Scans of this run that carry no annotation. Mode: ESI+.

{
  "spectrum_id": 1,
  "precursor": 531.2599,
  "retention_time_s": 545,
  "mz_array": [95.084, 145.047, 259.853, 263.047, 264.264, 291.167, 317.202, 319.113, 328.082, 331.032, 331.213, 344.192, 346.037, 347.195, 349.068, 361.241, 375.172, 376.184, 390.224, 431.245, 452.214, 484.866, 487.302, 497.372, 507.367, 516.235, 516.342, 531.262],
  "intensity_array": [404, 393, 472, 966, 472, 461, 393, 910, 528, 506, 371, 315, 449, 337, 382, 315, 2012, 674, 494, 595, 371, 337, 2314, 382, 517, 483, 315, 9999]
}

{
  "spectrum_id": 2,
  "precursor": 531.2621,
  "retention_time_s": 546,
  "mz_array": [104.103, 134.989, 157.011, 165.072, 181.103, 223.912, 243.074, 263.051, 264.053, 288.057, 319.109, 320.067, 335.180, 349.246, 363.224, 375.172, 376.167, 377.178, 431.234, 432.242, 452.186, 453.286, 467.198, 487.294, 488.295, 514.969, 515.223, 531.260],
  "intensity_array": [344, 435, 324, 314, 263, 384, 516, 557, 1042, 415, 3208, 334, 304, 294, 294, 1761, 1012, 789, 1245, 638, 304, 324, 334, 1710, 627, 354, 324, 9999]
}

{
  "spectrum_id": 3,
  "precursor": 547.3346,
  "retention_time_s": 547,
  "mz_array": [165.071, 183.080, 263.045, 264.049, 319.056, 319.110, 320.110, 358.655, 375.171, 376.175, 377.182, 393.181, 431.231, 432.237, 487.214, 487.298, 488.298, 489.303, 509.285, 510.278],
  "intensity_array": [258, 220, 5063, 656, 222, 4445, 705, 249, 9999, 2374, 322, 234, 3086, 934, 231, 9228, 2968, 782, 1745, 413]
}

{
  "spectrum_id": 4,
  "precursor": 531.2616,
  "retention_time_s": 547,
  "mz_array": [110.068, 124.075, 158.963, 167.028, 194.863, 200.083, 243.077, 247.095, 263.046, 281.034, 283.145, 319.106, 322.103, 356.303, 372.349, 375.165, 397.092, 404.184, 405.665, 431.235, 432.238, 447.716, 472.491, 479.345, 486.684, 487.297, 488.300, 531.262],
  "intensity_array": [301, 301, 436, 561, 332, 332, 436, 467, 1963, 343, 332, 820, 312, 374, 363, 903, 312, 322, 384, 1142, 426, 312, 332, 322, 374, 2472, 882, 9999]
}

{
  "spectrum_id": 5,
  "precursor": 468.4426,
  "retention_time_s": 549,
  "mz_array": [85.064, 102.092, 128.107, 138.102, 162.945, 179.037, 191.100, 207.063, 208.011, 217.152, 243.217, 258.805, 274.215, 298.734, 311.294, 312.334, 328.283, 328.326, 367.191, 368.348, 369.359, 371.849, 372.806, 411.894, 412.373, 430.683, 465.275, 468.444],
  "intensity_array": [734, 915, 475, 621, 350, 373, 554, 362, 554, 305, 384, 418, 429, 384, 3117, 475, 463, 350, 350, 3967, 1107, 316, 565, 373, 418, 373, 350, 9999]
}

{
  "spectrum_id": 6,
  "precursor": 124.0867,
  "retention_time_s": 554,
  "mz_array": [79.053, 124.086],
  "intensity_array": [433, 9999]
}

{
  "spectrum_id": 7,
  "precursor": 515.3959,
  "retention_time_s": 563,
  "mz_array": [85.101, 99.115, 109.102, 112.028, 131.002, 149.010, 223.047, 231.144, 233.122, 239.236, 295.190, 313.205, 313.273, 331.213, 332.220, 350.259, 350.760, 350.964, 351.256, 351.763, 353.397, 359.260, 370.777, 371.271, 387.236, 388.251, 405.100, 457.320],
  "intensity_array": [400, 208, 515, 751, 395, 395, 471, 1512, 241, 252, 1299, 1402, 285, 2076, 274, 9999, 6308, 296, 992, 373, 214, 477, 279, 384, 657, 214, 203, 214]
}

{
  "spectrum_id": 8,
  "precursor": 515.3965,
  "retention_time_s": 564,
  "mz_array": [81.069, 85.103, 131.001, 169.915, 198.188, 203.129, 212.975, 223.048, 227.150, 233.078, 293.212, 295.202, 313.206, 314.205, 331.215, 350.258, 350.758, 351.255, 352.256, 359.749, 369.215, 372.774, 387.244, 405.252, 500.350, 512.358, 513.365, 515.404],
  "intensity_array": [507, 312, 561, 392, 383, 320, 303, 1202, 356, 330, 490, 401, 1059, 597, 2092, 9999, 1122, 774, 392, 392, 294, 312, 873, 374, 330, 356, 338, 525]
}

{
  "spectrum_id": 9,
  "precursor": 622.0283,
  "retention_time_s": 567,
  "mz_array": [95.012, 162.965, 209.135, 226.920, 228.911, 229.920, 247.934, 248.914, 267.940, 270.936, 289.940, 292.923, 309.943, 313.950, 331.951, 333.941, 351.961, 371.965, 373.211, 393.973, 415.978, 477.963, 493.997, 512.817, 540.004, 579.289, 619.345, 622.032],
  "intensity_array": [307, 437, 322, 322, 575, 299, 613, 368, 429, 291, 729, 314, 498, 307, 345, 437, 813, 345, 330, 414, 299, 314, 429, 299, 1173, 299, 299, 9999]
}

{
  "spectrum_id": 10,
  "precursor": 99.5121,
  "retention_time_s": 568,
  "mz_array": [78.998, 82.030, 88.003, 91.010, 97.009, 98.006],
  "intensity_array": [807, 1793, 9999, 2242, 8788, 4170]
}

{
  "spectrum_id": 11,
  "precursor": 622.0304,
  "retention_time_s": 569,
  "mz_array": [93.071, 125.003, 125.993, 137.060, 184.075, 194.975, 211.774, 245.935, 246.927, 269.936, 288.933, 325.154, 332.936, 380.272, 413.986, 415.978, 435.985, 471.736, 477.973, 489.370, 517.112, 538.796, 540.007, 558.035, 566.985, 604.427, 620.445, 622.030],
  "intensity_array": [523, 420, 500, 443, 670, 432, 409, 443, 398, 932, 750, 534, 443, 511, 466, 637, 432, 420, 704, 557, 500, 409, 1614, 591, 534, 500, 454, 9999]
}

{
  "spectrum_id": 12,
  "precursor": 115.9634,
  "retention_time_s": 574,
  "mz_array": [92.942, 115.964],
  "intensity_array": [382, 9999]
}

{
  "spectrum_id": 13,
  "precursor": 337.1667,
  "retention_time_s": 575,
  "mz_array": [125.017, 140.981, 143.003, 157.005, 168.982, 170.993, 172.000, 177.022, 181.048, 185.004, 187.005, 189.004, 190.012, 201.019, 205.015, 219.034, 225.092, 228.054, 239.054, 243.054, 251.197, 253.064, 293.083, 318.705, 326.907, 335.151, 335.241, 337.168],
  "intensity_array": [660, 564, 724, 837, 564, 1465, 564, 805, 1224, 837, 709, 3044, 1191, 901, 805, 1063, 966, 805, 1127, 1079, 580, 612, 692, 596, 660, 644, 821, 9999]
}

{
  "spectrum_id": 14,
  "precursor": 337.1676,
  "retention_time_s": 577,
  "mz_array": [128.983, 131.002, 140.988, 151.006, 157.016, 169.033, 170.994, 174.990, 181.029, 185.009, 187.003, 189.010, 191.001, 193.043, 197.021, 198.996, 201.002, 201.031, 205.014, 211.029, 225.040, 229.037, 239.055, 247.195, 283.106, 331.133, 335.150, 337.169],
  "intensity_array": [574, 1046, 663, 1224, 561, 651, 1313, 1339, 804, 701, 829, 1493, 842, 714, 906, 1161, 1301, 638, 587, 561, 688, 918, 1402, 663, 969, 587, 969, 9999]
}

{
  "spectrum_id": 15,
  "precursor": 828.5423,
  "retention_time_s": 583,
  "mz_array": [86.095, 87.105, 111.042, 125.002, 130.043, 146.983, 182.027, 184.073, 185.077, 221.004, 282.145, 298.965, 305.980, 339.146, 341.318, 345.072, 433.841, 452.813, 515.733, 557.813, 595.294, 633.069, 646.493, 649.508, 712.442, 744.601, 812.621, 826.604],
  "intensity_array": [1359, 326, 270, 402, 277, 1109, 291, 9999, 312, 277, 256, 270, 540, 236, 409, 236, 236, 256, 249, 340, 236, 284, 346, 977, 291, 263, 249, 617]
}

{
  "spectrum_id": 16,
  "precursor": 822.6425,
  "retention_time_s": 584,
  "mz_array": [86.096, 104.104, 124.999, 146.983, 163.146, 184.073, 201.123, 241.938, 251.046, 257.949, 291.067, 305.983, 309.809, 316.881, 337.179, 351.961, 364.686, 469.517, 554.890, 575.520, 686.445, 694.031, 743.380, 768.455, 818.604, 820.523, 820.617, 822.639],
  "intensity_array": [1045, 850, 665, 1187, 381, 9999, 370, 392, 457, 381, 446, 784, 370, 425, 359, 545, 381, 359, 555, 436, 359, 403, 359, 348, 959, 392, 665, 893]
}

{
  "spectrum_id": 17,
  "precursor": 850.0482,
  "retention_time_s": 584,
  "mz_array": [125.003, 130.074, 149.947, 175.985, 184.071, 185.072, 221.959, 234.987, 246.991, 297.957, 303.300, 305.986, 321.929, 339.946, 359.948, 368.145, 372.220, 469.301, 504.341, 563.974, 655.961, 728.551, 808.001, 808.972, 809.017, 845.606, 847.582, 850.043],
  "intensity_array": [1027, 776, 776, 845, 9999, 2054, 981, 936, 799, 913, 1027, 822, 822, 936, 799, 981, 1164, 959, 1324, 1005, 1119, 1005, 6528, 936, 1734, 822, 822, 1278]
}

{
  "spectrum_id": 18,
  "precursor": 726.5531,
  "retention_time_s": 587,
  "mz_array": [86.098, 87.103, 124.998, 146.982, 147.115, 149.061, 163.112, 173.084, 184.073, 185.079, 186.076, 221.178, 224.105, 260.173, 267.118, 305.245, 337.280, 339.152, 387.016, 395.210, 460.967, 505.226, 522.512, 537.690, 544.248, 544.506, 666.490, 683.901],
  "intensity_array": [671, 303, 1294, 287, 287, 303, 745, 655, 9999, 688, 311, 287, 377, 344, 410, 303, 762, 344, 303, 311, 450, 311, 360, 344, 369, 704, 418, 327]
}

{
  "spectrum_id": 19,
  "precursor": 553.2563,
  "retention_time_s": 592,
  "mz_array": [115.963, 119.086, 120.090, 123.044, 139.113, 161.133, 184.076, 222.002, 224.076, 247.982, 253.921, 259.174, 263.133, 304.887, 381.278, 389.335, 397.778, 419.183, 440.723, 480.999, 492.719, 509.984, 528.504, 536.992, 546.990, 548.980, 550.631, 553.257],
  "intensity_array": [433, 538, 479, 503, 398, 421, 421, 514, 608, 398, 409, 597, 444, 456, 398, 433, 538, 690, 421, 503, 620, 444, 561, 970, 503, 573, 655, 9999]
}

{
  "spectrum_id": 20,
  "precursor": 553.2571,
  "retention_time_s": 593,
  "mz_array": [115.969, 117.960, 118.963, 169.095, 217.156, 222.147, 228.028, 254.892, 302.828, 306.051, 311.296, 319.205, 321.924, 416.785, 419.179, 425.221, 452.984, 456.742, 469.902, 473.960, 483.163, 506.369, 509.942, 528.990, 533.619, 536.996, 551.441, 553.261],
  "intensity_array": [769, 410, 615, 598, 530, 598, 564, 461, 666, 478, 530, 427, 598, 478, 547, 547, 564, 649, 496, 649, 530, 923, 598, 1640, 598, 530, 444, 9999]
}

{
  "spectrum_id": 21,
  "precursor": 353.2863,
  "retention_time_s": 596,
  "mz_array": [82.065, 98.106, 101.044, 105.932, 129.076, 131.087, 149.069, 149.097, 167.013, 184.027, 184.076, 234.187, 236.241, 247.238, 258.831, 263.844, 264.267, 265.264, 284.029, 313.289, 331.300, 331.688, 336.312, 349.311, 351.128, 351.173, 351.206, 353.290],
  "intensity_array": [2815, 1191, 1155, 939, 1083, 1481, 1444, 975, 1011, 903, 9999, 1372, 1769, 1625, 1155, 903, 2925, 867, 1011, 975, 3069, 1335, 1227, 4079, 867, 1300, 1553, 2851]
}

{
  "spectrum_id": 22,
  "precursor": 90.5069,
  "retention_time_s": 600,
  "mz_array": [83.994, 88.003, 88.999],
  "intensity_array": [1056, 9999, 290]
}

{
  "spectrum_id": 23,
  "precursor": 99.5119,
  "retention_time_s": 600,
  "mz_array": [84.996, 88.003, 97.008, 98.004],
  "intensity_array": [1332, 1835, 9999, 2634]
}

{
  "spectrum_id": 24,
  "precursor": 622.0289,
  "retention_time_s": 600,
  "mz_array": [124.087, 165.940, 174.965, 177.047, 184.989, 186.922, 188.957, 212.924, 225.935, 228.908, 245.940, 250.808, 267.957, 269.939, 287.946, 289.948, 292.923, 297.126, 327.018, 331.947, 347.966, 405.285, 413.981, 415.981, 451.797, 540.009, 619.417, 622.028],
  "intensity_array": [384, 796, 384, 432, 365, 422, 403, 528, 460, 374, 393, 365, 365, 1094, 413, 662, 355, 384, 393, 480, 345, 393, 432, 595, 518, 1938, 499, 9999]
}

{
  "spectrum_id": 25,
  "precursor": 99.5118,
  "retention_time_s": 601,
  "mz_array": [79.001, 80.073, 83.997, 88.003, 89.001, 93.002, 97.007, 97.040, 98.009],
  "intensity_array": [1587, 1904, 1904, 9999, 4126, 1745, 9789, 1587, 5395]
}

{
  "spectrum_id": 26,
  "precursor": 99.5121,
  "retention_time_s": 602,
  "mz_array": [78.998, 88.003, 97.010, 98.005],
  "intensity_array": [1099, 9999, 7333, 1263]
}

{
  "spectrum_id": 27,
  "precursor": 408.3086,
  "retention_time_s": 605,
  "mz_array": [81.018, 94.027, 97.101, 138.053, 150.089, 164.105, 178.118, 184.074, 191.139, 192.136, 194.113, 206.150, 220.172, 221.178, 222.181, 236.162, 237.164, 250.141, 250.180, 251.181, 262.257, 264.265, 266.172, 313.204, 333.242, 362.312, 406.291, 408.309],
  "intensity_array": [5170, 1614, 516, 497, 760, 741, 1200, 3884, 629, 1097, 863, 891, 826, 3818, 872, 4089, 648, 544, 9999, 985, 676, 572, 2448, 704, 488, 488, 2383, 1079]
}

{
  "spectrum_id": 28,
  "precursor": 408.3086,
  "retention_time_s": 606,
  "mz_array": [81.019, 86.095, 95.089, 137.045, 178.114, 184.074, 206.146, 220.168, 221.181, 222.184, 235.968, 236.165, 237.171, 245.091, 250.176, 251.181, 252.049, 262.259, 266.149, 266.174, 295.168, 328.772, 363.292, 363.317, 367.192, 395.144, 406.331, 408.310],
  "intensity_array": [4106, 2186, 1440, 1093, 2159, 5654, 1147, 1706, 3254, 1360, 1573, 5815, 1706, 1173, 9999, 1333, 1067, 2612, 1254, 2213, 1120, 1333, 1120, 1227, 1120, 1093, 1466, 1227]
}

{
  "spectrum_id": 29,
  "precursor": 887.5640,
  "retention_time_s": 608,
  "mz_array": [83.087, 86.098, 93.069, 117.045, 119.084, 184.072, 203.174, 243.212, 269.229, 272.001, 285.224, 305.983, 320.048, 341.304, 375.971, 403.308, 411.075, 461.021, 478.331, 604.950, 625.521, 627.461, 627.540, 628.537, 629.548, 630.562, 804.082, 885.579],
  "intensity_array": [1000, 1169, 932, 847, 661, 1169, 1474, 1237, 2016, 695, 746, 966, 746, 3491, 678, 729, 729, 729, 1322, 712, 1169, 864, 9999, 4626, 2593, 678, 695, 814]
}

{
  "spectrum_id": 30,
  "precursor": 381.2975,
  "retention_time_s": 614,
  "mz_array": [82.945, 85.100, 111.115, 132.998, 156.991, 157.015, 167.018, 184.077, 187.004, 191.048, 198.027, 201.035, 209.105, 233.900, 236.229, 243.005, 258.816, 291.811, 325.875, 336.843, 359.186, 361.040, 372.279, 378.252, 379.169, 379.214, 379.252, 381.300],
  "intensity_array": [493, 493, 479, 507, 352, 577, 521, 479, 606, 423, 437, 352, 408, 338, 183, 338, 451, 507, 352, 239, 451, 479, 465, 310, 338, 408, 394, 9999]
}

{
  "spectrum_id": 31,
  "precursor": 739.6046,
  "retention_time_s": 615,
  "mz_array": [124.997, 184.073, 185.075, 381.298, 382.299, 383.288],
  "intensity_array": [240, 3686, 238, 9999, 2397, 224]
}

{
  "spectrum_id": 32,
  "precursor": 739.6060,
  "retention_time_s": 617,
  "mz_array": [124.999, 184.072, 185.077, 381.299, 382.302, 736.593],
  "intensity_array": [233, 4257, 264, 9999, 1577, 227]
}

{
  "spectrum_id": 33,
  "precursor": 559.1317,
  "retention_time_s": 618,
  "mz_array": [86.091, 137.134, 152.978, 179.184, 184.037, 197.080, 207.034, 211.017, 224.133, 231.089, 253.082, 265.016, 266.013, 266.995, 271.142, 282.052, 357.064, 360.221, 371.081, 373.099, 377.017, 431.316, 455.126, 479.343, 493.224, 544.057, 556.532, 559.135],
  "intensity_array": [375, 364, 441, 386, 441, 397, 673, 364, 364, 386, 441, 375, 375, 430, 375, 629, 364, 419, 364, 386, 397, 595, 430, 430, 507, 386, 375, 9999]
}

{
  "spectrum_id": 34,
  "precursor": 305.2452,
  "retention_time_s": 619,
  "mz_array": [139.106, 155.973, 157.931, 238.907, 254.868, 260.860, 266.115, 279.905, 285.910, 287.896, 301.713, 305.242],
  "intensity_array": [753, 1024, 693, 753, 934, 994, 1385, 1054, 994, 542, 422, 9999]
}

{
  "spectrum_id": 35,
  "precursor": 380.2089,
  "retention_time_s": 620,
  "mz_array": [83.086, 131.001, 158.994, 161.796, 181.056, 185.010, 187.009, 189.005, 193.083, 199.023, 199.996, 203.019, 206.024, 207.008, 213.022, 217.039, 241.106, 248.032, 316.003, 338.337, 339.148, 339.183, 341.177, 357.193, 358.196, 359.198, 369.300, 378.183],
  "intensity_array": [2280, 1205, 1368, 1108, 1792, 1954, 2345, 1140, 1205, 1172, 1108, 1271, 1075, 1172, 1466, 1302, 1400, 1335, 1172, 1205, 1108, 3681, 1238, 9999, 1466, 3193, 1531, 1172]
}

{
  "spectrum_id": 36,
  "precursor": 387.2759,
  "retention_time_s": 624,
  "mz_array": [81.069, 85.089, 85.102, 95.085, 97.100, 109.104, 123.114, 124.121, 151.155, 166.985, 178.980, 181.055, 185.007, 186.978, 188.992, 201.009, 208.995, 250.259, 254.146, 255.096, 255.146, 267.270, 268.272, 300.000, 341.311, 342.310, 385.766, 387.277],
  "intensity_array": [3332, 3913, 4204, 9491, 9564, 7099, 4057, 5219, 6523, 7319, 3549, 3767, 3840, 3623, 4204, 3549, 5580, 5146, 6450, 3984, 3840, 7031, 4638, 4057, 9999, 6664, 6088, 4855]
}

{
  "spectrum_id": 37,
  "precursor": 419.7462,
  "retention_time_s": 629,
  "mz_array": [86.095, 122.975, 123.077, 125.000, 163.010, 165.000, 166.995, 171.016, 179.025, 181.020, 184.074, 190.013, 191.002, 205.016, 225.043, 227.020, 249.050, 252.076, 257.031, 265.075, 284.015, 286.018, 311.138, 361.168, 362.166, 363.156, 395.221, 419.741],
  "intensity_array": [8686, 2876, 2688, 6376, 7436, 5439, 4375, 3188, 5063, 2749, 9999, 2438, 2688, 6249, 3000, 4438, 3188, 3061, 2500, 5751, 2688, 2812, 3061, 8749, 4250, 5375, 2749, 2688]
}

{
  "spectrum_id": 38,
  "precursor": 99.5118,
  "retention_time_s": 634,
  "mz_array": [76.932, 78.999, 88.003, 89.003, 93.997, 97.009, 97.123, 98.004],
  "intensity_array": [627, 1097, 9809, 1505, 1222, 9999, 1755, 1348]
}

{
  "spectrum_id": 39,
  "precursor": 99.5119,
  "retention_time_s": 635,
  "mz_array": [79.000, 79.996, 88.004, 92.864, 97.010, 98.008],
  "intensity_array": [1894, 1197, 9999, 919, 9638, 3259]
}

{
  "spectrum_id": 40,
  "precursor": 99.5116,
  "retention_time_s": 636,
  "mz_array": [78.998, 83.996, 88.004, 88.994, 97.009, 98.007],
  "intensity_array": [2929, 1101, 7201, 1057, 9999, 771]
}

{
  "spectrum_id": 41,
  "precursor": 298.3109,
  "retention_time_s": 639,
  "mz_array": [83.085, 115.075, 117.959, 127.152, 129.086, 180.139, 200.005, 215.889, 217.863, 221.197, 233.904, 243.156, 246.900, 251.899, 256.920, 272.115, 278.013, 283.131, 296.110, 296.299, 298.313],
  "intensity_array": [177, 255, 130, 203, 94, 140, 109, 94, 109, 198, 250, 135, 166, 109, 208, 146, 172, 203, 88, 130, 9999]
}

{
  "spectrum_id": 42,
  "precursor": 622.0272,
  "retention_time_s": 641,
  "mz_array": [125.020, 125.994, 148.047, 168.950, 179.108, 185.943, 213.903, 225.040, 241.953, 245.935, 247.936, 249.996, 254.925, 269.934, 274.932, 289.949, 291.932, 311.942, 326.125, 329.954, 331.956, 352.021, 443.713, 493.764, 539.957, 540.004, 618.472, 622.033],
  "intensity_array": [287, 310, 295, 303, 355, 250, 265, 257, 310, 348, 280, 340, 514, 340, 514, 484, 295, 280, 265, 280, 507, 272, 303, 348, 424, 1739, 287, 9999]
}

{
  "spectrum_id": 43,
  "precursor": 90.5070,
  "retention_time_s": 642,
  "mz_array": [78.999, 79.994, 88.004, 88.031, 89.003],
  "intensity_array": [2712, 709, 9999, 1133, 1012]
}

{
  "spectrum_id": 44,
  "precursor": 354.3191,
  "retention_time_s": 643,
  "mz_array": [93.031, 97.047, 97.097, 99.043, 99.079, 124.085, 148.984, 184.068, 184.888, 186.077, 197.226, 229.956, 230.104, 230.138, 264.272, 265.271, 279.235, 289.262, 305.038, 313.294, 314.303, 331.301, 332.307, 333.303, 333.821, 341.194, 350.314, 354.323],
  "intensity_array": [1452, 1992, 1535, 1452, 1203, 1120, 1743, 2614, 1660, 1701, 2282, 1286, 1245, 3859, 2365, 1411, 1535, 1535, 1286, 5229, 1286, 9999, 3486, 1660, 1660, 1701, 2407, 1950]
}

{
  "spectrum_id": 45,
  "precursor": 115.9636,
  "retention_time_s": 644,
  "mz_array": [92.947, 115.963],
  "intensity_array": [635, 9999]
}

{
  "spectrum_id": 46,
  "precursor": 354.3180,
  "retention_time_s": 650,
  "mz_array": [77.005, 91.059, 95.085, 97.102, 113.078, 131.087, 133.085, 137.060, 148.087, 161.098, 174.989, 184.074, 203.020, 230.140, 264.272, 265.267, 268.219, 295.255, 295.279, 305.912, 313.293, 331.308, 331.915, 332.306, 349.291, 351.841, 352.263, 354.321],
  "intensity_array": [1699, 1344, 1423, 1305, 4743, 988, 1344, 1581, 1739, 1225, 1305, 9760, 1106, 1028, 2253, 1423, 1067, 1067, 1028, 1028, 1383, 9999, 1344, 1937, 1858, 1028, 1344, 8930]
}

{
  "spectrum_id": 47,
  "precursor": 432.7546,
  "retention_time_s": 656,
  "mz_array": [80.950, 125.000, 129.987, 133.102, 136.989, 140.984, 142.980, 155.009, 163.017, 171.025, 173.996, 182.993, 183.042, 184.072, 187.006, 194.990, 207.026, 223.023, 225.003, 233.902, 238.100, 249.048, 265.047, 275.274, 319.142, 358.183, 359.193, 406.269],
  "intensity_array": [1821, 2671, 1578, 1700, 1863, 2348, 1863, 1620, 3117, 2106, 1781, 1538, 1741, 9999, 2671, 2873, 2307, 2226, 1903, 1620, 2348, 1620, 1578, 1700, 1700, 1741, 2064, 1903]
}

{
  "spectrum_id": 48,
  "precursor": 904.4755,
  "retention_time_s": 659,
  "mz_array": [86.961, 147.985, 184.074, 204.186, 219.169, 256.094, 260.919, 267.997, 283.014, 302.995, 303.988, 304.111, 305.981, 341.305, 408.473, 418.086, 454.331, 461.351, 462.325, 489.216, 565.264, 628.556, 782.557, 844.551, 879.429, 900.491, 902.435, 904.488],
  "intensity_array": [1346, 1208, 7167, 934, 961, 934, 1456, 1153, 1758, 1153, 1126, 1016, 3296, 989, 1208, 1044, 1126, 1071, 1126, 1181, 1346, 1318, 1071, 961, 1044, 1648, 1676, 9999]
}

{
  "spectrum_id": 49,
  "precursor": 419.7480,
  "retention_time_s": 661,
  "mz_array": [80.946, 97.092, 125.003, 131.000, 158.993, 163.014, 170.991, 176.984, 177.000, 178.878, 184.071, 189.009, 193.054, 199.029, 208.216, 209.043, 211.069, 217.023, 239.021, 309.103, 359.201, 367.194, 377.220, 393.784, 395.229, 399.774, 400.240, 413.287],
  "intensity_array": [6572, 2785, 3642, 3000, 2785, 2715, 4929, 3999, 3999, 3000, 9569, 7284, 2856, 6142, 3713, 2929, 3357, 2785, 3857, 3357, 6069, 2785, 9926, 3427, 9999, 3928, 4929, 3357]
}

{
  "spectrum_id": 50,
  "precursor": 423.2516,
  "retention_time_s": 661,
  "mz_array": [123.045, 143.001, 167.037, 169.030, 170.996, 174.984, 175.990, 176.987, 184.068, 189.007, 191.005, 197.033, 202.025, 255.080, 271.092, 341.192, 359.210, 360.210, 377.213, 378.222, 379.216, 383.231, 395.230, 396.238, 397.215, 400.233, 401.243, 402.235],
  "intensity_array": [1472, 1626, 3803, 2239, 2790, 4079, 1533, 2790, 2301, 2639, 1963, 1626, 1656, 1963, 2301, 5429, 5366, 1687, 9999, 1656, 3159, 2086, 6044, 2453, 3130, 4416, 3374, 1687]
}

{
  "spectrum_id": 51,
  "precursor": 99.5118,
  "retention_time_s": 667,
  "mz_array": [78.999, 88.004, 90.001, 97.010, 98.009],
  "intensity_array": [2217, 1340, 876, 9999, 515]
}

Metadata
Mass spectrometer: maXis 4G
Run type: blank
Title: Nobel twin study blood plasma
